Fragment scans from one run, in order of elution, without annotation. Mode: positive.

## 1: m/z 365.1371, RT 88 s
77.060 43
105.033 178
109.992 51
117.015 44
118.053 50
131.009 53
142.087 74
177.089 58
182.998 49
217.073 52
233.009 57
243.099 51
255.023 44
279.086 51
283.026 48
310.944 52
345.169 69
365.139 999

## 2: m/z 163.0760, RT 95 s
77.040 99
84.958 899
87.956 208
95.050 122
97.024 140
100.992 145
102.972 267
105.034 836
116.968 203
118.062 226
120.981 154
122.062 176
126.035 127
128.987 172
139.049 131
140.023 149
147.027 176
163.074 999

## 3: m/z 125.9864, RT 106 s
82.064 162
84.959 999
85.008 58
93.025 133
100.028 94
102.974 125
105.037 106
108.047 80
110.024 72
110.972 92
112.965 113

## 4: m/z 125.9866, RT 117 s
81.038 99
81.066 34
83.046 43
84.960 999
85.024 34
88.950 41
97.056 44
98.916 59
102.970 112
106.941 37
106.993 30
107.086 102
109.020 46
109.050 64
110.023 47
120.978 50

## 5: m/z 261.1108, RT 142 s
116.027 120
118.945 126
135.948 129
139.068 117
142.961 114
146.966 123
156.104 108
162.992 156
172.939 120
196.140 111
200.132 120
209.076 132
214.146 282
216.931 111
225.144 117
230.059 123
234.029 123
261.112 999

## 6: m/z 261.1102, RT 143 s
84.959 141
125.004 118
126.025 107
126.127 118
128.987 121
129.090 104
134.065 104
146.077 98
147.082 150
153.957 109
170.992 95
191.013 173
204.084 101
214.148 153
235.104 98
242.138 153
247.890 132
261.112 999

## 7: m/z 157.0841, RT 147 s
77.006 106
93.069 55
95.085 114
96.936 106
114.051 134
115.007 189
128.965 142
133.021 118
139.078 173
141.959 71
149.012 98
157.085 999

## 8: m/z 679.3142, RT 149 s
115.085 389
116.069 160
126.055 193
129.056 219
138.056 511
144.063 143
168.065 355
183.076 114
186.077 219
204.088 739
244.133 166
245.115 133
337.107 431
365.140 418
366.142 242
476.230 378
661.313 248
679.314 999

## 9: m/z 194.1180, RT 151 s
84.959 117
89.061 212
107.049 159
108.051 90
133.088 392
135.042 278
136.049 117
138.984 93
140.044 165
159.056 117
164.990 138
176.102 93
177.044 123
177.152 111
182.998 120
183.020 99
192.026 168
194.122 999

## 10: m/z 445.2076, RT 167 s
86.096 123
95.048 58
103.037 122
111.044 73
126.091 58
143.089 65
145.103 63
155.109 61
159.084 69
187.107 106
217.124 140
229.122 115
229.154 114
235.138 59
247.133 238
265.145 999
266.148 84
445.212 65

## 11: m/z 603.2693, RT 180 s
153.022 84
165.020 33
165.091 32
171.033 68
183.033 38
191.037 46
209.050 219
227.060 451
228.066 51
245.071 510
246.072 44
247.077 35
263.081 519
264.083 35
415.165 999
416.168 219
433.178 74
600.332 33

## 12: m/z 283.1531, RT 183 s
81.071 100
93.070 156
95.086 143
119.087 83
123.041 129
127.077 137
133.097 99
135.084 93
145.062 73
182.096 74
183.099 94
205.117 110
231.173 80
237.148 79
247.131 135
265.171 74
269.140 103
283.153 999

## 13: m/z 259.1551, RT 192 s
95.087 331
97.100 391
105.034 217
109.068 277
111.081 373
125.095 713
156.087 187
165.089 153
175.114 193
188.060 160
189.113 229
203.133 274
212.203 999
213.207 301
221.067 165
223.142 244
227.980 160
259.152 536

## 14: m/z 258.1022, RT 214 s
77.040 78
105.033 816
106.039 220
117.091 276
118.095 161
131.000 65
145.069 104
154.073 64
160.993 144
163.076 999
164.080 580
179.003 376
197.013 191
197.081 147
206.089 125
209.071 97
215.024 302
227.064 68

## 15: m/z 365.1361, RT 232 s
81.069 84
83.051 69
85.028 327
91.055 61
95.084 109
96.086 67
107.087 77
123.043 73
145.106 177
146.076 59
154.070 58
163.116 71
164.115 85
187.151 156
209.116 79
274.071 62
363.265 88
365.136 999

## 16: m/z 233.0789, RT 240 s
105.034 107
108.086 24
122.108 59
125.984 24
131.086 33
131.975 33
132.968 26
139.112 25
140.114 27
149.095 24
150.100 27
168.939 24
173.130 27
178.974 30
179.021 47
224.133 39
231.053 34
233.081 999

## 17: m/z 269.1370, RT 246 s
99.042 59
107.083 79
109.104 75
119.086 86
143.074 60
153.939 59
165.129 70
183.111 73
185.124 52
213.080 52
224.162 86
233.196 95
249.103 55
251.086 68
253.137 72
254.253 106
267.154 76
269.138 999

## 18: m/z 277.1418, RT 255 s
81.069 63
93.071 118
95.085 93
96.057 68
109.062 118
121.102 142
123.096 69
135.116 87
153.057 68
153.131 84
171.033 113
180.067 63
188.108 76
193.192 60
203.113 88
222.149 69
229.146 66
277.144 999

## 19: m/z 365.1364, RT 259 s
123.085 45
132.081 82
137.098 43
139.115 51
145.106 99
151.075 63
154.121 40
215.020 45
222.008 57
251.105 70
251.132 79
251.181 43
317.143 51
331.227 46
343.199 47
345.242 54
363.211 55
365.140 999

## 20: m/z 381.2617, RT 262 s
80.021 52
84.082 56
93.071 48
95.084 65
99.081 54
105.032 96
138.099 78
149.063 55
193.049 50
241.075 51
243.077 54
245.081 56
284.219 69
287.117 55
320.890 51
321.240 59
379.226 111
381.264 999

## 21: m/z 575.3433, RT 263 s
83.084 224
97.100 517
107.083 246
125.096 999
171.104 383
189.114 366
227.131 952
245.138 385
337.110 295
365.144 387
369.232 370
387.238 854
388.242 210
397.224 205
399.245 423
415.238 431
540.317 230
557.334 602

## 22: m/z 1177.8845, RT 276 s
147.116 27
161.133 40
163.148 28
175.150 30
201.164 27
215.181 32
221.154 25
257.226 28
339.269 37
357.279 999
358.282 247
359.286 37
375.292 213
376.293 60
393.298 33
749.570 34
785.594 191
786.600 80

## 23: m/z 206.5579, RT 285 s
77.038 54
84.959 49
92.999 47
105.034 999
122.060 44
136.966 63
138.068 47
147.992 49
150.094 70
160.986 39
165.999 52
179.003 269
179.085 40
184.001 53
195.043 73
196.950 40
197.015 109
198.018 44

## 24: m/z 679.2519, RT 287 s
93.069 57
118.085 55
149.060 113
160.991 90
171.102 55
337.104 717
338.113 174
362.688 54
363.213 97
365.085 54
365.134 999
365.196 54
366.140 198
367.152 126
469.048 56
489.322 56
619.221 150
677.441 88

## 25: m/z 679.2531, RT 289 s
81.073 114
121.102 81
133.100 103
137.136 125
163.074 101
182.980 89
189.115 100
293.206 95
337.105 760
338.108 123
365.139 999
365.230 109
366.139 194
379.228 92
399.159 87
411.241 115
619.235 90
677.390 261

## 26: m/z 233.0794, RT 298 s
100.992 71
101.024 150
102.025 130
113.082 73
130.887 80
133.840 71
143.070 99
151.965 88
157.085 75
158.090 84
161.135 115
165.048 91
165.069 71
195.197 110
203.064 91
209.108 110
215.983 130
233.080 999

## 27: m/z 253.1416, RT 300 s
85.100 149
95.085 174
96.996 140
98.102 140
100.989 149
109.103 174
119.049 140
139.112 140
151.957 170
154.076 149
155.101 280
177.166 234
180.092 157
192.996 166
193.086 162
196.768 140
237.232 217
253.145 999

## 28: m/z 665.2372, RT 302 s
87.043 51
124.080 41
150.063 47
150.093 58
168.109 40
195.981 48
210.097 78
273.149 43
337.107 805
338.112 123
339.112 72
349.369 62
351.121 999
352.125 185
430.272 47
431.878 41
662.432 44
663.406 83

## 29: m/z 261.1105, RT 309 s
81.071 74
83.015 80
91.047 87
97.065 59
105.069 80
123.090 100
129.999 87
131.088 82
185.086 85
217.148 130
225.187 61
238.050 91
240.022 106
245.135 87
245.229 67
246.101 72
257.017 56
261.112 999

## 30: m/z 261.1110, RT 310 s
79.053 86
82.073 103
93.068 79
105.033 56
111.078 45
142.979 62
161.131 56
167.147 54
169.021 62
173.131 43
175.035 116
186.987 38
191.027 120
194.994 60
217.116 39
217.144 66
219.987 43
261.113 999

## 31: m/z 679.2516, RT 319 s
337.053 25
337.106 999
338.110 163
365.138 554
366.143 108

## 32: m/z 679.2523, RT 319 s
97.101 24
145.103 23
191.151 20
197.129 32
215.148 21
258.077 24
309.170 28
337.106 999
338.106 122
339.110 23
339.257 22
353.201 21
365.136 485
366.140 79
397.282 24
588.815 20
677.381 21
677.423 25

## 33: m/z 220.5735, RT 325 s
77.040 131
105.033 999
123.159 144
133.101 106
147.982 119
153.993 131
160.990 147
161.096 140
163.062 137
166.000 115
178.999 250
183.988 156
190.988 125
197.011 300
200.998 137
202.012 156
212.985 137
215.025 746

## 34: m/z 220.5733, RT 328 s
83.046 45
95.048 57
105.033 999
106.037 101
149.990 77
150.983 54
155.040 50
155.991 44
161.000 71
163.079 151
179.001 173
180.000 53
182.976 53
187.120 52
197.011 156
209.065 44
210.004 55
215.021 129

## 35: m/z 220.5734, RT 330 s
77.038 102
81.035 42
105.034 999
106.037 85
133.016 38
147.049 42
160.993 169
161.994 42
163.076 142
167.998 36
179.004 40
187.116 36
189.020 50
191.014 39
194.981 34
197.014 195
209.059 59
215.022 254

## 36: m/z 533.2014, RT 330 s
89.060 24
105.033 354
106.037 37
149.060 29
160.991 86
163.077 261
164.082 40
179.002 99
197.013 55
215.022 44
301.110 253
319.053 27
362.128 999
363.129 83
381.103 24
399.111 30
503.139 108
521.152 73

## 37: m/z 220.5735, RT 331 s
77.036 57
81.032 65
83.049 68
100.969 50
105.033 999
106.036 87
132.971 59
147.986 47
159.012 47
160.993 65
164.984 55
179.013 71
194.995 54
197.014 83
212.984 54
215.025 309
216.029 84
218.076 51

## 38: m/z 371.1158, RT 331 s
77.039 106
93.069 40
105.033 999
106.037 50
135.080 36
153.133 38
163.076 856
164.079 40
193.141 36
224.989 40
227.136 37
248.011 37
259.246 44
311.064 63
311.092 40
323.186 39
355.289 42
369.193 42

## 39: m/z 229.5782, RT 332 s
91.055 115
105.034 999
131.000 118
131.970 80
137.059 87
149.012 122
150.068 107
159.972 178
160.991 189
163.078 244
165.991 107
167.032 78
173.140 100
178.999 235
180.010 124
197.015 298
210.085 84
215.023 446

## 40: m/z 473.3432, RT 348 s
85.099 30
89.059 204
102.068 31
107.068 20
121.067 23
121.101 16
133.087 173
134.095 35
166.091 34
177.112 84
221.140 17
235.174 17
271.267 19
329.186 17
463.262 19
471.281 18
471.341 22
473.346 999

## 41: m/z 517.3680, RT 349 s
80.054 81
85.100 125
87.043 45
89.059 312
90.065 42
113.131 44
124.081 54
133.085 287
134.092 35
144.079 41
166.092 111
175.097 46
177.113 107
188.104 79
210.116 38
221.142 56
257.194 41
517.373 999

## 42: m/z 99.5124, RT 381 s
74.994 201
83.012 289
83.096 155
83.995 192
87.005 130
88.003 673
97.010 999
97.066 54
98.007 242

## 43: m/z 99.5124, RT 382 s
87.005 207
88.003 296
96.009 138
97.010 999
97.955 95
98.008 184

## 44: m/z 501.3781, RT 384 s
86.106 35
97.102 31
105.071 72
111.046 42
111.079 32
119.053 31
123.113 31
144.079 31
175.025 32
241.990 40
313.151 35
415.172 34
435.346 38
455.231 35
469.343 32
498.268 35
499.313 47
501.376 999

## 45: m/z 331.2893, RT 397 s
81.073 161
83.085 85
85.101 231
86.105 132
97.105 90
105.033 104
113.139 97
125.132 102
127.152 85
130.969 97
137.069 111
137.135 87
149.060 999
149.099 80
164.998 92
175.097 87
239.240 94
295.045 85

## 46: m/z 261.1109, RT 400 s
93.072 119
133.033 68
148.010 108
148.963 88
150.964 68
151.941 81
156.106 98
190.989 112
202.168 85
233.898 98
237.996 37
261.114 999

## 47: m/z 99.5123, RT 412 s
79.003 77
83.997 55
86.939 46
87.008 43
88.000 125
97.010 999
97.952 33
98.007 97

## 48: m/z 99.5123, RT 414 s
78.999 83
83.999 94
84.946 46
88.004 470
91.020 51
97.009 999
98.005 150

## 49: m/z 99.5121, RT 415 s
79.000 245
83.046 68
84.947 60
88.005 505
93.945 45
97.010 999
98.006 164

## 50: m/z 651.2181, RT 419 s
108.085 96
115.077 47
133.085 43
135.116 53
175.142 55
185.134 45
208.110 60
215.130 52
227.094 70
232.109 55
242.186 48
264.269 132
337.107 999
338.110 110
505.340 61
613.328 70
632.399 47
648.419 63

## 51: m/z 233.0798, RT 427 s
77.005 149
131.000 179
146.986 145
151.941 179
171.977 158
172.907 128
187.965 145
191.020 85
194.866 47
199.078 154
205.206 201
209.017 137
210.877 94
233.081 999

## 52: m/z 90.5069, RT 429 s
85.519 159
88.005 999
88.561 89
88.610 71

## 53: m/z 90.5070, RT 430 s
87.522 177
88.006 999
89.000 192

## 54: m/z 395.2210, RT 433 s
93.075 119
145.017 199
153.021 248
167.038 217
170.994 121
173.011 190
174.992 269
189.007 280
191.004 121
191.022 132
313.166 185
331.179 740
333.175 277
349.187 375
351.187 118
367.199 999
368.211 158
369.194 147

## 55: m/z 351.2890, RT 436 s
77.007 224
79.022 130
119.962 179
136.910 151
143.089 155
165.086 143
201.867 147
207.853 147
221.228 155
251.122 114
252.899 122
295.284 130
296.288 245
313.290 261
328.836 118
331.306 241
349.203 118
351.291 999

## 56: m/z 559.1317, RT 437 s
173.058 34
191.002 36
208.037 35
211.009 64
223.062 73
225.041 74
233.117 35
297.088 58
309.073 35
312.242 34
356.065 41
358.070 54
373.100 59
374.096 60
375.071 35
414.792 35
471.987 37
559.134 999

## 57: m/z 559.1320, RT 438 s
99.045 55
149.134 71
161.079 52
192.998 72
225.056 51
226.040 59
227.044 65
245.131 44
266.180 49
266.999 55
285.035 45
287.005 51
300.069 61
301.061 53
357.071 63
373.098 74
375.115 57
559.134 999

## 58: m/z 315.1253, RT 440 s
77.037 43
95.894 70
105.033 203
106.042 39
115.965 61
116.983 41
149.062 999
150.063 197
153.131 44
163.963 48
189.167 47
197.081 36
220.966 53
261.213 36
279.244 47
286.030 49
288.033 35
313.164 43

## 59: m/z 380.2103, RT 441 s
128.982 161
152.995 156
153.022 211
156.956 163
170.994 289
181.052 269
185.010 446
187.006 170
189.006 491
191.003 344
199.032 175
203.025 198
337.160 372
339.182 547
341.185 220
357.198 999
358.197 225
359.191 282

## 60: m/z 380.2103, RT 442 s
119.085 408
140.986 339
142.997 423
152.997 288
153.019 241
166.998 255
174.989 663
185.011 496
189.005 591
199.023 434
203.022 999
217.042 270
241.072 350
257.085 266
337.176 500
339.164 270
339.194 354
357.197 787

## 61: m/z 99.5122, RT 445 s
79.000 328
88.008 127
88.068 28
89.002 356
93.002 74
93.999 80
97.009 999
98.007 262

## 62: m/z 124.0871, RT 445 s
83.062 102
92.948 49
101.945 59
115.963 192
116.971 67
124.085 999

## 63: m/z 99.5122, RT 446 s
79.000 200
83.998 65
87.005 54
88.003 453
89.003 54
96.010 39
97.010 999
97.070 47
97.864 22
98.008 87

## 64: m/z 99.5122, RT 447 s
79.001 43
84.994 53
88.004 999
89.003 46
97.008 863
98.008 33

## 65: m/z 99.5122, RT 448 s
81.041 31
82.072 39
83.996 89
88.004 815
89.002 37
91.929 61
97.010 999
98.005 274

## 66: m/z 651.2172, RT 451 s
79.062 67
87.044 75
108.086 196
109.099 66
117.090 136
137.107 140
157.102 62
186.125 62
195.154 59
233.178 136
264.272 192
304.812 60
337.107 999
338.108 198
339.115 65
487.327 59
632.657 57
647.435 64

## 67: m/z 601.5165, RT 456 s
101.064 60
105.068 49
127.074 76
144.999 47
157.100 47
165.119 57
197.078 69
219.100 77
221.121 56
291.156 55
295.158 60
303.176 49
331.302 72
345.166 66
453.661 53
532.662 57
599.449 122
601.520 999

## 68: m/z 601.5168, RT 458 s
89.057 42
105.070 65
122.097 49
129.109 49
137.048 55
176.046 42
200.965 49
215.193 44
233.066 50
265.182 44
291.846 41
309.121 49
348.728 41
351.248 45
405.745 47
447.246 68
469.355 49
601.517 999

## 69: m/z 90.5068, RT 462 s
78.999 362
88.005 999

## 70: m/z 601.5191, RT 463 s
96.088 32
117.966 32
123.079 35
152.038 35
167.040 33
185.108 40
225.150 34
230.894 43
266.263 40
276.120 33
296.914 42
303.108 37
305.209 51
319.249 39
335.826 36
500.712 35
599.700 33
601.519 999

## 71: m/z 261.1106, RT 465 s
109.101 143
115.963 139
116.973 182
117.958 114
118.966 75
126.977 171
170.993 118
210.885 196
218.849 75
219.194 96
228.895 293
230.880 100
237.893 125
243.896 103
249.886 100
251.886 96
254.902 121
261.112 999

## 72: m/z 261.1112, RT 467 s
116.974 82
126.968 72
132.981 99
139.086 74
150.111 72
175.975 82
191.027 82
194.009 89
211.884 84
228.912 79
230.874 94
233.886 84
235.900 126
236.895 171
238.883 156
251.913 119
255.903 92
261.110 999

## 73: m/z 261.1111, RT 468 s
177.957 109
182.088 74
184.853 99
189.108 91
192.876 91
192.923 79
194.808 81
202.864 84
228.901 79
233.881 99
233.896 117
235.889 86
237.890 99
249.914 71
252.855 104
254.909 117
256.900 104
261.111 999

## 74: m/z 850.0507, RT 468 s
148.973 55
175.991 96
176.016 62
227.925 130
245.937 136
248.911 97
270.178 57
288.006 55
297.929 63
318.208 58
379.137 63
529.927 55
670.510 55
675.981 204
695.984 135
763.108 55
808.003 999
809.007 356

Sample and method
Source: Homo sapiens
Instrument: maXis
Study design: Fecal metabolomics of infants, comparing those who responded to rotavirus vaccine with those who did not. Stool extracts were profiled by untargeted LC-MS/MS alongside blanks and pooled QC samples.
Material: stool
Treatment: antibiotic use: <1 month
Cesarean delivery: No
Clinical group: rotavirus vaccine responder
Extract: 90% ethanol
Dataset: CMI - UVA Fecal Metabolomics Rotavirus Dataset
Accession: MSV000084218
